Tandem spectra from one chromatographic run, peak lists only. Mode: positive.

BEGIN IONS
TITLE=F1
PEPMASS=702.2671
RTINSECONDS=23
85.0297 22
91.0405 26
127.0401 37
145.0494 221
163.0602 609
164.0647 32
263.0587 41
272.0660 76
281.0695 77
325.1131 257
326.1163 23
343.1243 70
344.0838 26
353.0914 216
362.0963 999
363.0988 66
365.1049 135
END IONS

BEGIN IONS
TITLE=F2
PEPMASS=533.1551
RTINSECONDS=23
173.0291 22
182.0329 165
191.0388 453
200.0438 235
209.0471 32
242.0517 36
251.0556 51
254.0549 33
261.0258 73
263.0604 297
272.0642 395
279.0383 138
281.0699 299
321.0489 181
323.0823 40
344.0873 135
353.0895 416
354.0932 21
362.0963 999
363.0595 29
363.1007 108
381.0696 34
END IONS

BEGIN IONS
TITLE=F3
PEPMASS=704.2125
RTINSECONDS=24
145.0496 44
163.0598 132
272.0659 25
325.1127 57
353.0927 46
362.0958 310
363.0993 23
365.1050 999
366.1081 70
END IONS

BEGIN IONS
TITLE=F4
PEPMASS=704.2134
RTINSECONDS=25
145.0500 48
163.0602 133
272.0659 23
325.1121 45
353.0912 46
362.0969 292
363.0983 25
365.1052 999
366.1082 63
END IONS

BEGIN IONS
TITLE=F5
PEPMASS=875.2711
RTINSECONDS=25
353.0909 37
362.0965 999
363.0997 80
533.1544 113
533.6552 45
END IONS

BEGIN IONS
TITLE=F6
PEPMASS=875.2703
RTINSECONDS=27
353.0921 33
362.0963 999
363.0985 61
533.1543 106
533.6594 40
END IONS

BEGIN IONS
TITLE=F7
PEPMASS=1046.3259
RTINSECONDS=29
163.0606 46
325.1115 59
343.1228 35
362.0963 999
363.0994 129
364.0903 36
365.1053 158
533.1539 429
533.6539 228
534.1549 85
534.6646 29
END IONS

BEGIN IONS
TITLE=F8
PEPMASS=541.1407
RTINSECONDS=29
85.0280 37
91.0418 105
97.0355 42
145.0496 132
163.0567 99
174.9674 81
198.9759 46
216.9775 60
228.9810 100
230.9738 37
234.9948 108
256.9864 39
259.9940 49
271.0434 57
275.0073 51
276.9993 999
278.0042 105
279.0010 51
280.0518 66
289.0072 75
295.0105 151
300.9983 149
309.0132 41
319.0121 97
336.0439 38
337.0181 194
338.0132 81
339.0406 46
369.0809 38
370.0844 59
379.0331 240
397.0398 245
398.0580 61
399.0465 43
415.0505 47
417.0529 49
END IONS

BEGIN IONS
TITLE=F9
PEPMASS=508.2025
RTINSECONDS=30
85.0272 27
103.0552 57
107.0486 22
120.0810 999
121.0826 96
131.0487 89
145.0484 38
149.0596 48
163.0598 38
166.0856 763
167.0881 71
362.0955 29
365.1045 102
END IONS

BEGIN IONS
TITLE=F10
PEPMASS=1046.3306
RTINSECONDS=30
163.0596 62
325.1121 61
343.1242 35
362.0971 999
363.0985 79
364.0911 29
365.1050 171
533.1542 415
533.6566 188
534.1586 63
534.6525 28
END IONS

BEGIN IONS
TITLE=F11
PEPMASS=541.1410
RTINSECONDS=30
91.0408 58
110.0611 57
115.0451 63
127.0394 145
145.0480 285
163.0562 114
163.0821 67
168.0647 113
168.9564 61
196.9720 62
198.9714 124
210.9697 67
216.9774 105
228.9840 60
234.9877 67
271.0520 89
274.9999 68
276.9995 999
278.0012 142
279.0033 221
280.0540 98
289.0024 114
295.0125 177
305.0065 65
319.0128 70
332.0172 67
337.0152 151
338.0183 90
342.9993 61
349.0190 127
365.1078 73
366.1435 65
370.0819 77
379.0303 573
397.0450 492
398.0343 58
END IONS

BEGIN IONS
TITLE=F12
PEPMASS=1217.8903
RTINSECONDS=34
163.0634 44
325.1133 108
343.1237 74
360.1490 93
362.0979 999
363.1024 76
364.0912 56
365.1066 169
366.1468 42
381.0859 23
533.1550 922
533.6542 553
534.1570 143
534.6570 44
535.1421 24
704.2090 51
704.7125 94
705.2251 44
707.2158 20
729.2031 29
876.2996 64
END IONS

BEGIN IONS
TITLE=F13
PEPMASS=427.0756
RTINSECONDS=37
98.9838 76
101.0624 76
107.0493 46
143.0025 90
146.9988 52
151.9985 64
158.9989 68
170.9976 116
177.0050 65
178.0075 46
179.0202 144
185.0139 118
189.0074 248
190.0011 52
191.0230 49
195.0776 55
195.9737 55
197.0167 51
201.0065 205
203.0278 56
207.0149 52
213.0025 51
219.0161 64
231.0145 49
237.0273 152
261.0276 999
262.0337 59
278.8997 49
279.0370 988
280.0418 166
281.0351 100
297.0522 150
298.0664 46
309.0605 46
321.0507 81
366.1202 50
END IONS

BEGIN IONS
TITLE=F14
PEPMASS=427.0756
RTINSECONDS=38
96.0839 94
97.0321 47
136.0012 113
146.0510 51
158.9954 109
161.0116 89
161.0267 125
167.9764 106
168.0657 57
170.9959 145
173.0290 64
177.0057 81
182.9996 53
187.0146 54
189.0077 151
191.0372 76
195.0101 69
201.0077 90
203.0224 49
213.0038 50
219.0199 193
237.0229 123
237.0585 67
255.0414 80
261.0277 664
261.0760 75
263.0577 48
279.0395 999
280.0385 141
281.0647 53
297.0445 60
321.0459 106
325.0370 74
331.1006 51
339.2124 61
353.0827 67
END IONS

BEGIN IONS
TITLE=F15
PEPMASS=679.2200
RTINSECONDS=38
337.1056 104
362.0972 31
365.1064 999
366.1095 132
435.1224 29
END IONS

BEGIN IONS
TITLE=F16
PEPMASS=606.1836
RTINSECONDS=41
97.0279 43
182.0374 98
183.0416 43
186.0746 50
191.0394 39
200.0437 53
251.0536 44
254.0595 65
261.0238 53
261.0622 41
264.0721 49
271.3026 45
272.0691 115
272.1978 47
277.0020 63
281.0655 72
289.0827 45
291.0458 45
292.0351 45
295.1759 41
302.9930 48
306.9902 49
319.0276 53
321.0484 114
323.0822 55
345.0893 53
353.0919 82
354.0986 46
362.0944 999
363.1004 56
381.0714 106
435.1252 151
436.1129 41
483.0959 52
485.0046 40
509.1044 45
END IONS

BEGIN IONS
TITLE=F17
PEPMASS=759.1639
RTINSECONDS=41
165.0605 53
204.0904 55
261.0254 236
279.0401 496
279.0846 53
289.0040 57
291.0431 64
321.0490 447
321.1298 80
322.0511 51
362.0963 92
366.0902 52
381.0754 85
389.0509 72
393.0627 109
417.0467 455
417.5017 53
419.0359 77
435.0564 551
436.0612 130
437.0453 80
449.0350 60
454.0912 55
483.1016 999
484.1072 309
543.1212 76
544.1351 59
552.0047 51
603.1519 543
604.1443 135
739.2805 52
759.1594 88
END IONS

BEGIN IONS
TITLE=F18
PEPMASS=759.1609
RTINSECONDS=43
138.0548 54
189.0144 49
213.0083 47
261.0250 279
279.0406 342
280.0477 62
321.0512 606
322.0525 97
346.0217 63
365.1080 83
366.1405 51
382.0818 47
393.0692 139
416.1149 51
417.0469 489
418.0486 112
419.0380 171
435.0593 498
436.0669 113
437.0547 115
438.0675 48
441.0933 76
445.2247 57
460.9726 52
483.1014 999
483.1918 68
484.1039 82
506.0736 51
543.1136 103
552.4702 48
603.1489 549
604.1365 116
END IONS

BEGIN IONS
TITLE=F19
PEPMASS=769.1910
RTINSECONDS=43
233.9931 65
261.0233 111
279.0382 471
280.0454 49
313.0649 76
321.0461 505
322.0518 118
329.9587 74
332.0355 61
364.0811 57
365.1051 332
366.1102 63
367.1061 95
370.0373 52
381.0635 81
393.0705 129
394.0862 58
398.0580 57
399.0126 55
400.0439 75
409.1064 51
427.0697 460
427.9713 64
429.0667 52
465.0256 60
469.1264 50
483.1007 999
484.1130 126
511.1830 65
519.0653 53
543.1059 57
562.1401 61
603.1400 374
604.1388 94
622.0340 102
760.1292 58
END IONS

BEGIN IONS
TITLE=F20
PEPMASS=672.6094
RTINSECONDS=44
91.0119 47
191.0388 319
200.0421 232
200.1750 61
212.0467 48
214.9915 48
242.0573 129
261.0275 140
263.0593 187
272.0621 195
273.0718 60
274.0604 48
279.0388 196
281.0684 295
291.0169 44
297.0469 55
303.0337 51
309.0452 47
321.0487 63
323.0372 47
331.1452 72
338.1238 44
344.0895 194
353.0900 323
362.0932 999
363.0972 135
364.0836 45
364.9770 41
365.1006 51
392.0473 46
393.0841 79
405.0768 52
444.0895 50
466.9376 41
560.5413 53
622.0211 58
END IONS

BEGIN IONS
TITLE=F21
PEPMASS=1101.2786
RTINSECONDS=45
321.0563 102
365.1010 172
393.1776 64
397.0678 60
417.0424 199
419.0445 39
428.0405 45
431.0480 52
435.0495 350
437.0602 65
445.0588 48
483.1067 204
546.5762 39
552.6307 50
558.0047 35
577.1403 47
586.9868 38
603.1420 999
603.3466 43
604.1541 176
606.1525 51
628.0319 40
723.1819 230
724.1894 67
730.1812 50
759.1613 468
760.1830 83
761.1611 110
881.4224 43
END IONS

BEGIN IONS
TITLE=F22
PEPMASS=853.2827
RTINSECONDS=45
126.0533 37
145.0538 38
168.0659 45
186.0761 42
204.0862 158
234.0597 30
262.0210 40
322.0485 35
336.0132 33
337.0126 29
362.1047 46
365.1047 120
366.1088 46
366.1368 74
372.0560 29
381.0117 34
381.0632 39
389.1742 28
394.0764 40
412.9576 35
432.0780 29
435.1349 31
437.5148 38
440.0551 38
466.0601 35
483.1112 45
508.1556 39
509.0397 31
511.1614 999
512.1670 260
513.1626 28
513.1963 34
593.5861 32
620.1231 36
END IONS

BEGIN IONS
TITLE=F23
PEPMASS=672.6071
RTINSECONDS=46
167.0298 46
182.0305 55
191.0389 298
200.0220 57
200.0450 212
201.0457 49
209.0506 43
242.0573 53
261.0388 61
263.0589 236
272.0640 266
273.0658 43
277.0363 50
279.0443 115
281.0698 132
302.0860 51
304.0706 53
313.0575 52
321.0529 102
325.0419 46
327.0148 70
329.0248 45
344.0805 177
345.0925 67
346.0801 50
353.0943 340
362.0957 999
363.0991 209
365.1027 81
366.1075 72
408.0340 57
466.1024 54
483.1032 119
603.1984 61
622.0330 126
622.1760 51
END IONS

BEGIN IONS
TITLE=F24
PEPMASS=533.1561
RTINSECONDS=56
97.0291 102
101.0260 92
152.0216 65
165.0044 98
182.0274 65
191.0396 411
197.9795 75
200.0428 456
201.0049 85
209.0649 115
236.0565 86
258.1155 67
261.0283 122
263.0592 293
268.9921 97
272.0651 395
279.0392 303
280.0441 163
281.0687 467
281.3443 60
285.0340 73
289.0137 65
301.0022 61
321.0471 180
323.0956 88
340.9094 68
344.0899 189
353.0906 326
362.0941 999
362.1535 65
363.1002 152
364.0997 104
381.0726 105
423.0787 84
427.4097 65
473.0721 61
END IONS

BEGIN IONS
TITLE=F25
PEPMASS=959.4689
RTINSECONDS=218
86.0956 59
136.0476 31
183.1491 317
189.1287 46
211.1439 181
212.1504 55
276.1713 32
286.1765 999
287.1783 168
288.1783 70
385.2474 115
466.8416 33
500.3072 32
620.9537 38
644.2814 43
686.4019 31
781.1958 33
830.6339 44
831.1437 33
858.3985 67
858.9053 36
858.9545 34
859.1531 30
859.4113 53
883.6760 30
887.9179 33
888.1826 47
888.6687 32
END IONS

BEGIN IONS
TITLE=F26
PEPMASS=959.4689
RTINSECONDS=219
130.0639 60
141.1060 62
144.1176 75
171.1132 124
183.1472 296
184.1500 71
189.1228 292
211.1444 419
260.0993 61
284.1556 61
286.1754 999
358.1523 62
373.1743 67
472.2567 75
477.6971 77
509.9208 64
579.3090 58
587.3112 70
641.8771 72
673.2974 59
675.0734 62
687.2831 58
703.8627 79
721.9996 80
729.3517 80
735.3286 59
763.0746 120
767.2448 59
780.2661 62
781.0333 67
787.8605 69
807.3611 87
826.0733 59
858.4135 79
858.9078 65
887.6782 132
END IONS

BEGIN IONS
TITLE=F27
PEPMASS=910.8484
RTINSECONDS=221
120.0808 92
183.1486 243
189.1228 60
211.1443 304
214.0897 35
233.1628 130
234.1653 42
258.1220 41
261.1610 64
286.1766 999
287.1786 228
288.1760 34
341.6824 35
385.2490 84
386.2386 34
433.0994 37
433.2411 40
465.2847 53
500.3076 33
622.0225 39
631.6039 38
719.8932 33
721.0874 51
771.3909 56
774.1873 33
785.1607 39
808.5941 46
863.4712 37
873.2217 38
874.0276 33
END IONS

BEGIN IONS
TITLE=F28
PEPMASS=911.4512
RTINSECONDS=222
86.0929 47
101.0695 46
120.0953 40
161.0174 45
183.1502 238
211.1460 421
212.1501 44
233.1691 253
244.0954 48
255.1603 41
261.1624 123
262.1652 40
285.1156 43
286.1765 999
287.1814 288
332.1830 47
332.2046 50
378.6826 41
385.2444 61
440.2099 83
461.2546 55
521.2453 50
529.2683 44
708.4706 41
774.3564 47
775.1699 43
798.6293 41
830.7931 64
896.6797 43
END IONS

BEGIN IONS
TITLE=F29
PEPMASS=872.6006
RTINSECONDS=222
84.0822 41
86.1012 43
130.1075 48
157.1328 382
182.0671 70
183.1482 362
184.1576 113
189.1269 83
195.1059 41
211.1425 277
227.0696 64
237.1305 58
244.0898 81
256.1776 44
271.1037 53
286.1766 999
287.1814 168
326.9802 45
347.6696 43
372.2117 52
373.9373 42
385.2412 58
428.2133 47
527.7669 43
545.2652 42
585.3541 51
622.0209 61
714.3843 57
733.3687 48
767.5275 47
817.1164 41
832.3927 41
844.4169 45
END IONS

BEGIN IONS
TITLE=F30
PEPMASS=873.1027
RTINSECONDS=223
86.0962 46
101.0702 77
112.0862 60
129.1032 114
157.1335 264
182.0932 40
183.1482 454
185.1270 82
189.1200 69
199.0719 60
211.1457 311
244.0913 111
254.1615 69
286.1750 999
287.1770 158
310.2206 46
313.1887 54
385.2344 45
501.2495 40
518.9729 41
528.2615 48
573.2565 50
615.2670 44
634.3178 70
654.3592 42
678.8596 45
680.8155 66
687.2997 41
715.4067 40
725.8888 44
794.0548 42
860.1747 48
861.4308 59
869.9579 44
END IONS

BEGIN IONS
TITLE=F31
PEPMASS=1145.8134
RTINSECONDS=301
115.0860 160
183.1487 430
198.1231 243
199.1044 105
211.1429 405
217.1305 135
218.1350 108
226.1166 999
226.1544 149
227.1240 122
233.1278 178
261.1260 118
268.1643 111
280.1638 114
323.1717 237
324.2292 129
327.1677 173
339.2052 134
339.2400 138
410.2397 151
436.2533 398
453.2423 219
470.2392 176
473.2411 149
511.2892 149
549.3303 114
550.3126 114
578.3029 187
598.3019 168
624.3680 228
697.3680 130
729.4022 138
777.4260 116
1059.6160 114
1060.6288 113
1143.6432 132
END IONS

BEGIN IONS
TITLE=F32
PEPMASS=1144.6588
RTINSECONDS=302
169.1330 108
183.1503 231
198.1212 157
211.1442 560
226.1173 999
228.1275 103
245.1240 149
257.1257 123
261.1227 109
268.1639 193
282.1832 124
309.1550 142
318.1445 109
323.1771 190
327.1677 130
339.2091 122
340.1665 132
354.1750 183
359.2080 123
367.2335 116
410.2368 179
422.2403 113
436.2534 233
438.3051 108
473.2353 250
480.3247 158
511.2850 165
549.3384 114
566.3343 169
578.2872 111
598.2966 108
624.3719 122
697.3702 113
788.4314 106
862.4783 127
946.5267 123
END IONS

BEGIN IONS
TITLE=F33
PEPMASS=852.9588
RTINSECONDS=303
101.0727 103
110.0723 267
115.0874 173
120.0821 107
136.0745 123
169.1321 96
183.1482 615
197.1280 93
198.1241 208
199.1082 95
211.1432 390
217.1344 167
226.1199 999
226.1536 164
227.0986 93
227.1230 131
233.1267 123
245.1290 108
260.1053 97
261.1270 105
309.1527 158
318.1501 145
327.1641 179
354.1768 169
387.2014 97
396.2250 116
410.2407 109
436.2506 163
453.2424 180
507.2265 112
578.2991 150
598.3001 116
624.3726 122
629.3174 104
698.3426 131
699.3325 108
END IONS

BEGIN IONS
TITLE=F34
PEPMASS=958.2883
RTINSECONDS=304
115.0866 260
136.0744 203
169.1357 200
181.0988 105
183.1485 417
198.1266 214
211.1436 385
217.1320 170
226.1181 999
226.1545 178
227.1015 190
245.1273 193
268.1648 129
323.1678 188
324.2242 134
339.2011 137
340.1661 208
354.1795 202
410.2401 211
436.2529 176
453.2444 289
473.2394 108
480.3136 177
500.2774 153
507.2225 139
596.3683 109
598.2975 121
600.2714 114
624.3771 109
629.3238 210
697.3619 105
698.3479 135
699.3452 136
776.4635 159
777.4636 119
905.4905 131
END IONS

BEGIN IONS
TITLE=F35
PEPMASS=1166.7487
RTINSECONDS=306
181.0936 180
183.1475 516
198.1244 286
211.1416 539
226.1200 999
227.1181 234
282.1802 195
323.1693 340
325.1853 207
327.1660 209
354.1825 176
356.1903 313
408.2579 225
415.2610 205
422.2422 183
436.2511 669
470.2491 194
507.2218 216
511.2902 191
566.3195 225
598.3113 238
624.3723 312
640.3802 257
640.8850 260
697.3724 201
753.4449 221
762.4476 185
784.9595 176
812.4330 176
903.2509 257
946.5298 294
955.7982 173
1016.0726 185
1059.6150 390
1143.6542 326
1144.6609 315
END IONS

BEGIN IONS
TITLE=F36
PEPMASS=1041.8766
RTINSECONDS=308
110.0691 161
120.0776 186
136.0773 219
169.0959 212
183.1481 773
195.0745 176
198.1214 310
211.1434 519
226.1187 999
226.1494 238
227.1097 193
233.1273 198
245.1285 350
261.1223 161
268.1628 455
323.1792 242
324.2241 160
339.2085 166
340.1659 282
343.1949 156
354.1725 317
367.2303 176
410.2422 189
422.2412 158
436.2527 207
437.2255 164
470.2432 296
473.2328 211
507.2173 172
578.3116 283
579.3310 154
598.3021 225
624.3704 194
712.3883 192
716.3596 170
776.4653 208
END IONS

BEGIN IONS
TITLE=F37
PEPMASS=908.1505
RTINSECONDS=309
110.0692 162
115.0871 266
129.1034 421
155.1177 179
183.1500 700
195.1116 150
198.1256 388
199.1091 151
209.0970 162
211.1455 785
226.1170 999
226.1534 210
227.1178 201
245.1320 154
261.1219 140
268.1641 218
309.1547 216
323.1722 383
324.2259 220
327.1671 144
339.1996 170
340.1933 157
354.1806 203
410.2403 156
436.2599 178
438.2568 150
453.2488 274
470.2372 142
483.2931 137
507.2253 202
565.3019 135
578.2997 155
624.3668 208
676.3456 134
807.4460 142
816.4010 135
END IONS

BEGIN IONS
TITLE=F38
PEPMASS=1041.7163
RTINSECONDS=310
115.0897 155
120.0795 132
136.0759 134
169.1323 200
183.1498 400
184.1531 133
197.1287 160
198.1240 531
211.1460 340
217.1312 169
226.1195 999
233.1290 194
245.1304 232
252.1077 106
257.1236 195
268.1670 262
295.1747 145
324.2329 121
327.1642 156
339.2027 118
340.1998 133
354.1795 208
436.2464 174
437.2202 201
453.2553 124
480.3169 152
487.2856 123
512.2875 148
566.3263 103
578.3264 112
624.3679 164
629.3289 118
807.3979 104
816.6451 110
947.5500 136
959.5226 121
END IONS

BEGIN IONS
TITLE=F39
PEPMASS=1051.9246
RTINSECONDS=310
110.0707 168
115.0851 137
129.1027 122
155.1152 131
169.1329 194
183.1491 452
197.1293 286
198.1240 168
203.1212 287
211.1426 551
226.1186 999
226.1561 129
231.1115 121
252.1099 130
280.1669 147
309.1534 113
323.1739 292
325.1851 119
327.1656 228
339.2020 168
342.1858 189
354.1779 141
410.2378 119
422.2381 136
436.2549 296
438.3081 167
440.2453 138
453.2386 140
470.2476 143
509.3063 123
511.2882 210
525.3396 150
598.3026 112
624.3724 325
625.3716 141
946.5292 133
END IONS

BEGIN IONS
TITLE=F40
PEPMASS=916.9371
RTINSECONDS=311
115.0897 257
129.1039 135
136.0770 102
169.0934 96
183.1483 550
197.1262 204
198.1247 195
211.1427 416
217.1316 130
226.1180 999
227.1163 95
233.1266 130
245.1272 175
309.1516 105
318.1431 104
323.1720 209
325.1887 143
327.1656 166
339.2031 105
354.1754 234
356.1949 96
387.2029 100
421.2813 99
440.2498 103
444.2455 102
448.2340 166
453.2469 108
507.2209 171
509.3036 109
511.2861 169
565.2894 102
624.3699 315
640.3754 155
697.3629 182
753.4274 112
850.7236 120
END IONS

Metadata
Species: Homo sapiens
Acquired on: maXis
This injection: material: breast milk; extract: methanol-water (4:1); clinical group: healthy; method: positive ESI, C18 RP-UPLC, maXis Impact, 5 uL injection
Tags: breast milk, GNPS, SEED CMI
Accession: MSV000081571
